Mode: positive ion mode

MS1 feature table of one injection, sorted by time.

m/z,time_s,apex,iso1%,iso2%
600.425,959,2.1e1,-,-
603.564,960,1.9e1,-,-
157.086,960,1.0e1,-,-
284.909,960,2.7e1,-,-
569.593,960,1.8e1,-,-
286.913,960,1.6e1,-,-
137.968,960,9.1e0,-,-
117.961,960,5.1e0,-,-
607.590,961,1.9e1,-,-
145.961,961,1.9e1,-,-
457.305,961,9.1e0,-,-
359.236,961,6.1e0,-,-
949.228,961,5.1e0,-,-
676.660,961,2.2e1,-,-
496.474,961,1.8e1,-,-
631.615,961,1.2e1,-,-
595.614,962,2.0e1,-,-
715.206,962,1.8e1,-,-
138.976,962,1.8e1,-,-
690.700,962,1.7e1,-,-
339.347,962,1.7e1,-,-
273.167,962,1.6e1,-,-
609.630,962,1.5e1,-,-
384.351,962,1.0e1,-,-
149.030,962,8.1e0,-,-
512.520,963,2.5e1,-,-
312.318,963,2.1e1,-,-
556.580,963,1.6e1,-,-
115.969,963,1.4e1,-,-
584.603,963,1.4e1,-,-
538.531,963,3.6e1,-,-
112.518,963,3.3e1,-,-
524.511,963,2.4e1,-,-
406.324,963,2.2e1,-,-
117.973,963,5.9e0,-,-
650.648,964,3.1e1,-,-
586.525,964,1.9e1,-,-
496.500,964,1.9e1,-,-
142.990,964,1.6e1,-,-
241.885,964,1.5e1,-,-
